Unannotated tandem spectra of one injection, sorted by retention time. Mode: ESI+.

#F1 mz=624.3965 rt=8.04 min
624.397|934 622.042|10000 558.029|381 541.020|118 540.017|1194 478.000|377 476.006|237 455.999|162 415.981|168 413.987|145 393.979|189 331.960|141

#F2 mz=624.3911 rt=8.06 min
624.391|876 622.035|10000 558.021|414 541.015|180 540.011|1307 477.993|478 476.000|326 457.985|101 455.992|222 415.978|160 413.982|130 393.975|266 351.963|111 331.958|150

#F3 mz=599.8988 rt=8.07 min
525.312|2642 337.213|10000 325.217|4956 319.197|4480 239.102|2642 133.089|8813 89.061|6382

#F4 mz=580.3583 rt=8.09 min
580.358|10000 577.850|145 577.367|211 351.225|129 243.125|279 239.108|179 213.086|135 177.112|234 171.061|157 134.092|134 133.087|214 89.060|250

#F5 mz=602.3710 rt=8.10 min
602.370|10000 337.209|211 325.214|189 319.198|232 239.113|142 177.115|179 133.087|230

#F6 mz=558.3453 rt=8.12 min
558.346|10000 556.348|243 555.826|240 555.343|219 213.090|232 89.061|259

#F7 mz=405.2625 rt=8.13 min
405.262|10000 337.206|263 166.086|520 155.068|426 142.059|323 120.082|1278

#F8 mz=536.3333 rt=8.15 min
536.331|10000 133.086|443 80.948|368

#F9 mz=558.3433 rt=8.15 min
558.346|10000 555.335|308 89.060|376

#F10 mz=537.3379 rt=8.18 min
537.339|10000 80.949|368

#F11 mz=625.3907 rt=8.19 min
625.392|577 623.031|2556 622.028|10000 558.017|419 541.012|214 540.006|1210 477.992|384 475.994|253 455.988|233 415.974|152 413.979|133 393.971|226 331.955|124

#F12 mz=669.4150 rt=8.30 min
669.420|10000 667.406|298 667.366|260 666.365|260 440.315|311 327.228|464 133.088|327

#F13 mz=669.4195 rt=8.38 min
669.420|10000 667.385|345 385.178|277 327.229|1313 299.246|248 298.238|355 254.216|429 133.088|261

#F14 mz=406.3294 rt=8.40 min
406.329|4928 361.321|1864 360.323|10000 340.222|1977 339.223|5522 321.213|3516 294.139|1186

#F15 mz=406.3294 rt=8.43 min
406.332|3533 360.322|10000 339.224|4354 321.208|3440 293.134|2903

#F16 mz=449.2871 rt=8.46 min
449.289|10000 447.282|412 415.279|1135 393.316|357 327.225|1547

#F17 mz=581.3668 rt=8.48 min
581.364|10000 558.010|273

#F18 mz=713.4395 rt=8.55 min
713.444|10000 711.937|1447 711.438|1736 514.343|509 314.176|480 304.264|580

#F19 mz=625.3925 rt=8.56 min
625.392|606 623.032|2568 622.028|10000 558.015|417 541.011|218 540.006|1312 477.992|456 475.995|308 455.987|203 415.975|170 413.980|203 393.970|284 351.964|113 331.951|123 289.943|108

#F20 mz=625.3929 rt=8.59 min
625.392|657 623.031|2612 622.028|10000 558.016|380 541.010|289 540.006|1238 477.988|447 475.995|279 455.986|257 415.972|180 413.977|125 393.971|230 351.962|121 331.952|173 289.943|113

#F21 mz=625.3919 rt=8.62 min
625.392|684 623.031|2834 622.028|10000 558.017|390 541.011|243 540.006|1353 478.994|109 477.990|521 475.996|292 455.986|254 415.975|197 413.978|210 393.970|246 351.959|143 331.952|213 289.945|121

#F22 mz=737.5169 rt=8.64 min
737.518|10000 735.486|262 734.453|215 733.950|184 464.294|226 307.287|173 306.280|1155 177.115|228 133.089|319 89.062|180

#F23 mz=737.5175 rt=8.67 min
737.520|10000 735.460|548 307.280|595 306.280|2020 277.214|338 177.112|557 133.089|485

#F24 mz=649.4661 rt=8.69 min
649.468|10000 647.922|214 647.401|535 646.898|388 646.401|803 547.345|321 546.838|494 298.240|313 277.219|220 254.212|302 133.087|158 89.061|132

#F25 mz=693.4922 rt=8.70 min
693.492|10000 691.429|423 690.932|397 278.224|354 277.212|393 117.096|337

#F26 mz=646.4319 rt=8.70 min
546.841|4348 515.365|5826 298.240|5696 277.219|10000 254.212|5174 233.193|3870 209.121|4174 165.090|3391 133.085|5565 114.019|3478

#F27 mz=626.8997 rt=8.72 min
626.902|9023 625.396|10000 625.040|455 624.890|902 624.387|1450 624.037|4888 623.900|342 623.398|319 623.037|1083 559.027|163 542.015|179 541.017|185 525.825|235 525.334|525 524.828|847 479.994|171 478.995|163 477.997|231 477.007|157 436.283|183 407.208|173 393.975|227 255.221|192 254.214|752 121.068|340 89.060|291

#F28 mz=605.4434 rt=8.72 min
605.443|10000 603.378|329 602.879|615 602.380|631 503.324|156 502.813|369 298.241|407 254.214|405 233.193|218 133.088|168

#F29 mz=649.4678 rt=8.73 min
649.469|10000 647.903|681 647.397|925 646.896|1278 646.400|1387 581.377|707 546.841|867 184.885|488 177.112|572

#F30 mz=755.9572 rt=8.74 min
755.962|10000 752.507|493 725.463|483 451.227|414 407.214|461 277.215|456 233.192|658 209.124|435 175.136|552

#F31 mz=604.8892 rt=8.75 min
604.889|10000 603.384|372 602.878|718 602.375|885 601.881|276 601.381|292 503.814|276 503.319|418 502.814|855 479.289|121 478.282|147 298.241|293 277.221|222 254.214|509 254.180|182 233.193|147 147.087|129

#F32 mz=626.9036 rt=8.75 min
626.905|3708 625.397|10000 625.046|463 624.895|229 624.392|751 624.040|3750 623.393|152 623.036|739 560.026|367 542.013|315 540.012|170 525.324|219 524.831|297 133.092|168 121.061|166

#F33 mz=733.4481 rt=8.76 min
733.448|10000 731.480|280 703.427|432 451.233|252 377.231|280 355.212|439 277.220|516 233.192|255 121.067|389 89.066|264

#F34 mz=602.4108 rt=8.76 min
503.312|3736 502.816|10000 363.182|2051 298.245|1758 277.219|1905 255.222|1758 254.215|4853 165.090|1593 133.087|1960

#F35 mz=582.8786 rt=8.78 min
582.878|10000 581.373|6465 581.283|99 580.864|543 580.362|909 579.875|188 558.023|136 481.794|105 481.304|303 480.801|667 354.082|95 299.243|98 298.243|216 255.219|107 254.217|497 183.183|88

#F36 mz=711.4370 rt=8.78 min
711.437|10000 709.452|388 708.963|261 682.431|200 681.932|172 681.425|401 496.268|125 451.237|190 407.217|154 399.748|206 363.185|167 355.205|172 333.700|146 333.203|237 277.222|468 277.138|127 233.193|456 165.095|219 163.118|123 149.100|130 147.082|138 133.088|391 121.066|252

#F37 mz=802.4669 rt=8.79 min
802.466|10000 800.495|507 799.995|620 799.544|250 771.969|196 771.465|347 770.976|710 770.482|473 758.489|219 757.480|399 713.437|320 711.931|171 669.422|304 522.218|329 495.261|311 464.295|176 451.237|228 277.220|870 234.196|349 233.193|374 209.119|185 204.118|173 177.116|246 175.134|210 133.088|223 121.067|185 117.094|257 89.061|302

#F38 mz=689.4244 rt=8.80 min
689.424|10000 687.467|123 686.948|107 686.447|91 659.914|107 659.413|102 634.159|68 633.859|106 633.157|139 550.325|73 495.269|131 452.235|95 451.236|177 407.211|146 377.222|64 363.183|73 355.270|106 355.218|123 333.702|100 329.248|72 311.691|137 289.175|136 277.219|224 233.194|370 165.096|256 159.121|90 133.088|105 121.067|267

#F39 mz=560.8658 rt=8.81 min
560.867|10000 559.352|346 558.854|416 558.353|402 459.788|148 459.293|481 458.792|650 298.244|315 271.157|102 254.215|141 242.853|108 233.195|143 184.893|143

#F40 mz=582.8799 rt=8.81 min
582.880|8340 581.375|10000 580.877|293 580.368|453 579.876|203 558.021|160 481.799|163 481.304|492 480.806|886 298.240|248 254.212|351 233.192|188

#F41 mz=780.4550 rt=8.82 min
780.458|10000 778.535|573 778.474|608 777.975|431 777.539|1125 757.485|765 749.959|124 749.454|153 748.952|321 748.455|597 739.465|131 714.458|182 713.457|316 689.922|146 637.380|164 407.209|131 357.280|316 329.249|155 303.233|121 278.225|133 277.217|609 233.195|750 177.117|294 165.094|296 149.102|131 133.089|320 117.094|204 89.062|504

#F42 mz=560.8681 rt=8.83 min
560.868|10000 559.132|171 558.856|507 558.350|544 459.295|392 458.794|670 299.242|198 298.240|181 254.216|375 242.851|171 233.194|159 184.895|303 133.088|179

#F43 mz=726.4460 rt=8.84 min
726.445|10000 724.472|297 723.975|256 713.454|203 689.929|128 689.429|250 667.423|168 645.402|182 495.265|105 451.243|331 407.211|419 363.188|162 321.247|150 309.273|114 304.203|122 278.233|144 277.222|450 259.214|140 247.204|117 234.198|107 233.195|416 211.138|100 209.122|137 177.114|194 165.096|144 149.095|128 147.084|103 121.067|151

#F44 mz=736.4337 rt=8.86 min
736.432|10000 734.516|137 734.436|192 733.944|259 733.508|184 714.463|247 713.456|463 705.452|158 704.936|469 704.438|553 670.433|187 669.432|502 625.399|184 563.376|85 537.350|194 451.239|154 407.210|270 306.287|178 278.231|93 277.220|446 233.196|772 165.094|125 163.115|97 147.085|109 133.088|223 121.067|117 89.064|99 87.046|111

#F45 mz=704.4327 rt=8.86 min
704.432|10000 702.457|107 701.949|180 701.465|107 669.417|152 667.415|163 651.425|193 645.400|97 625.407|99 537.358|96 495.268|97 451.237|291 408.218|97 407.209|251 363.186|186 321.246|84 306.287|94 282.183|97 278.228|102 277.224|410 233.196|660 184.079|217 165.094|90 149.101|114 147.084|202 133.090|111 131.072|105 121.069|297

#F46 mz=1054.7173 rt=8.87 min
1054.719|10000 1051.701|99 1050.682|122 1035.740|67 1034.747|257 1033.745|78 736.431|53 386.296|77 299.245|60 298.239|58 255.222|105 254.216|354 233.198|79 87.047|66

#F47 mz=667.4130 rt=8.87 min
667.415|10000 665.453|295 664.949|326 664.437|281 623.889|274 623.383|432 516.842|422 451.236|504 355.264|305 278.221|309 277.224|967 234.198|415 233.198|463 177.120|346 165.097|329 147.086|374 134.096|295 133.087|765 121.067|868

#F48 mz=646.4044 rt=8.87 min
646.405|10000 615.387|474 451.238|631 407.213|400 363.180|302 355.212|447 333.206|509 277.223|376 233.198|987 147.084|427 121.067|431 95.088|298

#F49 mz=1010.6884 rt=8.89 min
1010.689|10000 1007.676|50 1006.669|77 990.710|157 989.708|191 298.243|163 255.219|216 254.215|352

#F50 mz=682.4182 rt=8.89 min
682.419|10000 680.450|72 679.938|171 679.459|99 670.429|93 669.429|125 646.404|76 645.900|111 645.401|109 623.901|88 495.266|116 452.234|121 451.243|184 407.209|509 398.479|96 363.182|193 282.186|89 278.228|90 277.220|341 233.193|348 225.132|140 211.136|103 166.096|79 149.099|70 147.085|173 133.088|190 121.068|200 91.059|75

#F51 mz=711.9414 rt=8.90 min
708.486|1703 683.444|2070 682.921|5361 682.430|9971 670.435|2673 669.430|8486 667.918|1395 626.405|2026 625.399|4919 623.383|1895 581.369|2202 537.348|2202 493.323|1615 451.238|1777 363.190|1322 278.225|2026 277.221|10000 234.195|2188 233.196|9722 187.112|1498 173.098|1527 165.096|2732 149.100|1366 147.085|2262 133.089|5347 131.074|1322 121.068|3245 89.060|3391

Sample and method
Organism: Homo sapiens
MS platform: maXis
Preparation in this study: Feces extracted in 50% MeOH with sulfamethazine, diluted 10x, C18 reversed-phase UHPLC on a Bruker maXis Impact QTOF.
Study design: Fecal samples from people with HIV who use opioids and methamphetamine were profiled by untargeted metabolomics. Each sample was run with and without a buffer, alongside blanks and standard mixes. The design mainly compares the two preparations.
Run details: material: feces; clinical group: HIV infection with opioid and methamphetamine addiction; method: C18 RP-UHPLC, Bruker maXis Impact; treatment: with buffer; extract: 50% methanol
Project: SEED - HNRC MIBI HIV fecal samples 04042019
